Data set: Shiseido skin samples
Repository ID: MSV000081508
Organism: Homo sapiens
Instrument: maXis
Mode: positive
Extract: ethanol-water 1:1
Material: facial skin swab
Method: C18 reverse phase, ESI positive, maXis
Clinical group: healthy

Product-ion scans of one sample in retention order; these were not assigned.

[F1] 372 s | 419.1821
# ++++ > 50 %
419.176
# +++ 15–50 %
365.144, 401.163
# ++ 4–15 %
222.970, 291.024, 295.015, 309.290, 329.880, 334.888, 338.892, 366.147, 369.862, 381.122, 384.151, 385.847, 389.893, 403.196, 417.241

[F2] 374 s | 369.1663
# ++++ > 50 %
369.162
# +++ 15–50 %
121.100, 130.089, 166.929, 172.944, 190.955, 193.036, 203.144, 251.056, 280.933, 283.258, 299.169, 321.123, 322.308, 330.385, 349.926, 353.154, 360.856

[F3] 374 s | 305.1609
# ++++ > 50 %
93.072, 176.072, 210.068, 270.883, 288.888
# +++ 15–50 %
156.089, 210.918, 213.878, 219.054, 235.095, 240.924, 263.087, 276.951, 289.132, 303.140

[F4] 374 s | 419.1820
# ++++ > 50 %
267.840, 383.153, 401.163
# +++ 15–50 %
129.090, 159.116, 196.914, 222.970, 240.112, 245.870, 267.333, 277.015, 295.005, 301.894, 303.232, 337.060, 337.215, 359.879, 403.162

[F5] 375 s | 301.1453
# ++++ > 50 %
301.142
# +++ 15–50 %
259.913, 275.155, 281.172, 283.175
# ++ 4–15 %
127.157, 187.909, 220.939, 258.919, 259.083, 262.962, 263.088, 272.928, 278.926, 282.914, 286.062, 288.123, 293.190

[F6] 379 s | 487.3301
# ++++ > 50 %
487.323
# ++ 4–15 %
485.286
# + ≤ 4 %
103.076, 214.931, 215.924, 232.933, 242.950, 261.133, 274.890, 281.901, 300.918, 347.220, 350.872, 391.883, 458.337, 468.011, 474.027, 485.338

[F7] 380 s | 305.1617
# ++++ > 50 %
305.159
# ++ 4–15 %
161.133, 176.067, 261.913, 303.156, 303.237
# + ≤ 4 %
210.769, 229.214, 237.058

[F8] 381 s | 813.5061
# ++++ > 50 %
813.496
# + ≤ 4 %
199.118, 255.230, 289.096, 375.199, 479.809, 485.294, 511.305, 537.285, 597.586, 659.165, 700.072, 726.370, 798.984, 800.571, 809.541, 810.514, 810.540

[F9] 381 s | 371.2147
# ++++ > 50 %
81.071, 119.088, 129.091, 133.104, 174.974, 220.098, 263.076, 303.234, 305.240, 351.157, 369.304
# +++ 15–50 %
175.147, 185.938, 207.055, 242.089, 308.914, 317.177, 351.131

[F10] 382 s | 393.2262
# ++++ > 50 %
393.221
# +++ 15–50 %
351.129
# ++ 4–15 %
97.104, 163.145, 189.078, 195.126, 214.948, 216.122, 219.086, 237.065, 245.066, 251.078, 255.117, 362.386, 363.886, 372.205, 391.241, 391.301

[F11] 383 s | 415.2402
# ++++ > 50 %
152.964, 237.066, 255.115, 300.297, 306.941, 320.893, 343.319, 352.131, 369.062, 371.193, 392.201, 403.844
# +++ 15–50 %
233.105, 311.329, 315.843, 397.158, 405.258, 413.196

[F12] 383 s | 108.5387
# ++++ > 50 %
86.013, 88.024
# +++ 15–50 %
97.038

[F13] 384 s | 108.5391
# ++++ > 50 %
78.003, 79.017, 86.007, 97.030

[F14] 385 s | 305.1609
# ++++ > 50 %
176.078, 212.862, 281.099, 285.246
# +++ 15–50 %
207.054, 209.879, 212.204, 219.049, 265.063, 267.923
# ++ 4–15 %
251.844

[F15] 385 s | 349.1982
# ++++ > 50 %
161.059, 167.061, 198.081, 208.060, 211.093, 220.094, 245.047, 256.239, 260.911, 267.155, 268.188, 291.073, 321.905, 322.896, 327.181, 330.888, 347.208
# +++ 15–50 %
234.860

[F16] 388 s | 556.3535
# ++++ > 50 %
556.350
# ++ 4–15 %
133.089, 553.343, 553.839, 554.351
# + ≤ 4 %
117.092, 143.104, 214.900, 233.069, 267.954, 340.889, 402.196, 458.362, 466.835, 467.873, 473.230, 551.368, 554.160

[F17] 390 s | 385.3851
# ++++ > 50 %
324.327, 385.380
# +++ 15–50 %
325.338
# ++ 4–15 %
109.101, 199.097, 267.156, 273.890, 285.039, 285.175, 303.184, 307.973, 316.863, 326.337, 328.770, 360.386, 368.876, 374.727, 383.275

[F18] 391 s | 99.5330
# ++++ > 50 %
88.024, 97.029
# +++ 15–50 %
79.026, 91.026
# ++ 4–15 %
97.095

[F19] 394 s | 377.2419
# ++++ > 50 %
377.238
# ++ 4–15 %
189.046, 355.223, 375.220
# + ≤ 4 %
161.064, 205.035, 225.154, 233.070, 242.111, 243.157, 251.080, 277.098, 289.681, 321.117, 330.180, 347.141, 356.226, 375.720

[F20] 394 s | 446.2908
# ++++ > 50 %
422.218, 444.336, 446.290
# +++ 15–50 %
137.065, 191.108, 253.921, 255.214, 255.232, 262.923, 298.919, 342.892, 369.398, 377.223, 401.833, 402.863, 422.725, 443.349, 444.254

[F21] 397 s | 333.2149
# ++++ > 50 %
189.044, 233.068, 251.083, 311.704, 321.121
# +++ 15–50 %
87.046, 95.020, 118.999, 135.123, 187.024, 207.054, 210.145, 225.160, 252.084, 266.945, 278.097, 311.217, 330.940

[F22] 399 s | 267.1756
# ++++ > 50 %
267.174
# +++ 15–50 %
183.084, 207.055
# ++ 4–15 %
139.056, 140.011, 182.068, 189.044, 194.916, 210.888, 215.063, 225.067, 232.922, 233.065, 237.223, 239.128, 243.156, 244.152
# + ≤ 4 %
249.936

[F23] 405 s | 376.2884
# ++++ > 50 %
376.285
# ++ 4–15 %
189.080, 290.247, 292.853
# + ≤ 4 %
108.090, 121.102, 123.078, 166.114, 186.916, 226.945, 243.118, 245.061, 250.144, 270.251, 339.295, 351.848, 355.720, 370.960

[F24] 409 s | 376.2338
# ++++ > 50 %
376.230
# +++ 15–50 %
248.124, 272.880, 307.104, 308.897, 320.876, 350.291
# ++ 4–15 %
189.045, 193.034, 220.062, 225.856, 269.247, 283.262, 285.118, 337.121, 338.075, 346.888, 358.196

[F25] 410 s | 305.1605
# ++++ > 50 %
144.951, 162.068, 207.058, 213.953, 223.109
# +++ 15–50 %
282.931
# ++ 4–15 %
187.172

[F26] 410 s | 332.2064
# ++++ > 50 %
332.203
# +++ 15–50 %
160.056, 167.024, 213.090, 221.105, 280.170, 293.089, 303.189, 310.186
# ++ 4–15 %
207.054, 219.058, 272.318, 314.306
# + ≤ 4 %
287.889

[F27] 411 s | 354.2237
# ++++ > 50 %
354.219
# +++ 15–50 %
219.047, 338.869
# ++ 4–15 %
102.066, 189.072, 263.089, 270.982, 283.268, 307.100, 314.689, 325.708, 326.868, 326.916, 331.298, 333.119, 335.136, 337.283, 352.288

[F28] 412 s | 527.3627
# ++++ > 50 %
527.357
# ++ 4–15 %
137.067, 191.150, 196.079, 207.054, 251.076, 273.130, 283.272, 294.894, 309.277, 327.203, 332.922, 427.779, 508.966, 524.435, 524.831
# + ≤ 4 %
385.180, 520.091

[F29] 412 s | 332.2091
# ++++ > 50 %
332.207
# +++ 15–50 %
213.088, 303.188
# ++ 4–15 %
123.114, 140.001, 152.061, 167.063, 173.087, 176.068, 177.170, 205.044, 220.100, 240.913, 274.890, 283.261, 293.099, 295.913, 311.182

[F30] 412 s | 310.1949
# ++++ > 50 %
310.191
# +++ 15–50 %
201.911, 223.921, 264.158, 269.237, 272.893, 278.912, 279.922, 297.923, 299.905
# ++ 4–15 %
159.020, 182.072, 190.043, 214.916, 268.196, 289.904, 294.175, 301.178

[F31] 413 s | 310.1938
# ++++ > 50 %
310.191
# +++ 15–50 %
159.021, 191.076, 223.924, 232.941, 251.920, 263.080
# ++ 4–15 %
196.084, 210.093, 242.898, 255.071, 286.888, 294.925, 308.144
# + ≤ 4 %
292.962, 308.261

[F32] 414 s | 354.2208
# ++++ > 50 %
98.106, 128.951, 219.060, 235.106, 255.225, 283.267, 284.324, 301.695, 337.116, 352.295
# +++ 15–50 %
95.086, 193.037, 215.884, 226.093, 252.923, 274.876, 308.907, 341.215

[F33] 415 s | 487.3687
# ++++ > 50 %
89.059, 109.065, 133.086, 207.049, 237.945, 245.243, 270.114, 271.873, 277.095, 301.901, 332.409, 361.383, 395.164, 398.845, 406.212, 425.316, 458.719, 485.315

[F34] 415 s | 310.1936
# ++++ > 50 %
103.071, 135.044, 182.069, 191.076, 249.051, 263.081
# +++ 15–50 %
107.060, 107.140, 198.097, 204.918, 225.186, 272.167, 273.880, 282.918, 292.929, 293.247, 301.904
# ++ 4–15 %
190.079

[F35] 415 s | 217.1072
# ++++ > 50 %
217.103
# +++ 15–50 %
97.993, 156.062, 181.986, 213.064
# ++ 4–15 %
183.068

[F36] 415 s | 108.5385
# ++++ > 50 %
88.023, 98.013
# +++ 15–50 %
100.031
# ++ 4–15 %
81.992

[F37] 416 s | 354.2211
# ++++ > 50 %
354.219
# +++ 15–50 %
204.085, 283.261, 308.908
# ++ 4–15 %
144.043, 160.055, 182.068, 187.032, 189.081, 204.178, 226.093, 227.065, 263.082, 284.275, 301.183, 308.855, 309.911, 319.113

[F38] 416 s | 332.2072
# ++++ > 50 %
332.207
# +++ 15–50 %
160.060, 199.084, 204.084, 213.087, 263.080, 283.255
# ++ 4–15 %
174.076, 175.028, 215.088, 220.055, 257.792, 265.878, 267.158, 293.161, 298.226, 307.098, 310.188

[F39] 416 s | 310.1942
# ++++ > 50 %
310.190
# +++ 15–50 %
146.053, 147.051, 169.070, 199.106, 212.199, 219.059, 230.940, 233.050, 237.072, 241.169, 245.064, 254.892, 255.229, 293.089, 299.672, 301.928, 303.191

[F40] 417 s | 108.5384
# ++++ > 50 %
88.023, 90.525, 99.530, 108.540
# +++ 15–50 %
97.516, 100.033

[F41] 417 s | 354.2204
# ++++ > 50 %
162.077, 182.079, 204.080, 235.098, 235.117, 283.262, 308.905, 319.712
# +++ 15–50 %
155.175, 165.162, 175.027, 186.018, 195.034, 239.066, 263.080, 272.890, 351.131, 352.285

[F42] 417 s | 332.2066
# ++++ > 50 %
332.202
# +++ 15–50 %
112.115, 131.106, 191.072, 213.089, 256.877, 283.260, 303.183, 314.288
# ++ 4–15 %
95.106, 119.086, 131.089, 145.016, 219.043, 233.071, 237.069, 249.069, 277.892

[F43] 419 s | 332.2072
# ++++ > 50 %
213.094, 283.263, 303.189, 321.186
# +++ 15–50 %
149.010, 173.057, 204.080, 219.054, 233.076, 243.946, 293.106, 304.218, 307.172, 313.289, 314.927, 319.108, 326.920, 329.278

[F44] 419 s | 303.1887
# ++++ > 50 %
285.169
# +++ 15–50 %
201.161, 217.892, 257.219, 267.163, 280.014, 285.282, 293.130, 301.126, 301.210
# ++ 4–15 %
189.132, 286.182, 301.160

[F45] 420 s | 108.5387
# ++++ > 50 %
90.528, 99.531
# +++ 15–50 %
88.026, 92.506, 97.511, 108.538
# ++ 4–15 %
92.654, 98.513, 99.611

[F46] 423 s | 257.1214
# ++++ > 50 %
176.004, 186.017, 193.002, 226.072, 238.076, 254.070
# +++ 15–50 %
97.101, 155.110, 190.011, 192.002, 225.051, 227.051, 228.050, 237.900, 239.080, 243.044, 245.903, 255.085

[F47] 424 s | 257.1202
# ++++ > 50 %
162.028, 168.043, 195.068, 220.066, 238.072, 257.119
# +++ 15–50 %
85.103, 94.979, 159.080, 200.947, 202.053, 218.050, 226.031, 245.731, 248.114, 250.038, 250.957, 251.030

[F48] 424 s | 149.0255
# ++++ > 50 %
149.023
# +++ 15–50 %
121.028

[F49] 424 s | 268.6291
# ++++ > 50 %
238.075, 246.110
# +++ 15–50 %
186.052, 189.008, 202.068, 206.066, 212.148, 220.063, 226.078, 233.898, 235.018, 241.044, 244.087, 248.055, 248.113, 256.091, 257.116, 267.053

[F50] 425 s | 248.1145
# ++++ > 50 %
220.075
# +++ 15–50 %
101.059, 112.990, 124.088, 133.068, 149.011, 155.001, 164.080, 176.118, 189.073, 195.054, 206.979, 210.000, 225.101, 229.996, 230.931, 239.085, 245.089

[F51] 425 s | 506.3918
# ++++ > 50 %
258.170
# +++ 15–50 %
259.173, 504.326
# ++ 4–15 %
89.060, 95.083, 133.092, 142.082, 168.144, 172.135, 186.150, 210.147, 240.158, 242.171, 283.263, 288.180, 334.275, 335.296, 458.842

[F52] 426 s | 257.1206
# ++++ > 50 %
89.060, 112.120, 178.045, 188.001, 213.070, 220.061, 238.221, 239.151, 245.139, 255.127, 257.119
# +++ 15–50 %
185.165, 220.247, 221.029
# ++ 4–15 %
212.159

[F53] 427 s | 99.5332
# ++++ > 50 %
79.018, 88.024
# +++ 15–50 %
97.026
# + ≤ 4 %
88.070

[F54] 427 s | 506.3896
# ++++ > 50 %
506.384
# +++ 15–50 %
258.171, 504.324, 504.833
# ++ 4–15 %
222.152, 259.172, 334.272
# + ≤ 4 %
136.121, 145.096, 184.133, 196.086, 211.137, 243.142, 251.075, 295.101, 352.139, 369.705, 411.889

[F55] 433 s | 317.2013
# ++++ > 50 %
317.199
# +++ 15–50 %
198.084, 263.081, 283.262
# ++ 4–15 %
118.998, 176.066, 177.074, 191.058, 197.073, 201.039, 207.052, 219.056, 233.073, 295.183, 299.183, 307.114, 310.911
# + ≤ 4 %
200.077

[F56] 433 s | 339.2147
# ++++ > 50 %
339.213
# +++ 15–50 %
263.081
# ++ 4–15 %
151.109, 181.037, 207.054, 211.093, 219.054, 220.095, 233.076, 237.075, 244.911, 283.259, 284.266, 307.103
# + ≤ 4 %
189.081, 208.055, 271.046, 308.907

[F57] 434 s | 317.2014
# ++++ > 50 %
317.198
# +++ 15–50 %
198.083, 283.265
# ++ 4–15 %
167.064, 189.076, 190.072, 214.922, 263.079, 307.106, 308.111
# + ≤ 4 %
137.053, 153.049, 233.075, 251.081, 277.094, 284.692, 295.230, 307.036

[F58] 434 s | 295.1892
# ++++ > 50 %
295.186
# +++ 15–50 %
176.071, 283.260
# ++ 4–15 %
154.057, 167.065, 171.033, 181.040, 193.036, 219.057, 237.067, 238.068, 264.081, 276.933, 284.284, 288.168
# + ≤ 4 %
233.071, 278.101, 281.085

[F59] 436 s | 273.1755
# ++++ > 50 %
154.057
# +++ 15–50 %
219.050, 263.079
# ++ 4–15 %
95.083, 132.043, 133.047, 141.052, 155.062, 156.061, 163.034, 175.026, 196.028, 237.065, 244.138, 251.158, 271.214
# + ≤ 4 %
131.003, 218.039

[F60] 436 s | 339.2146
# ++++ > 50 %
339.211
# +++ 15–50 %
283.260
# ++ 4–15 %
167.066, 189.040, 198.081, 211.090, 220.097, 233.072, 263.083, 307.109, 333.132
# + ≤ 4 %
158.055, 220.065, 238.074, 281.088, 284.271, 286.183, 317.198
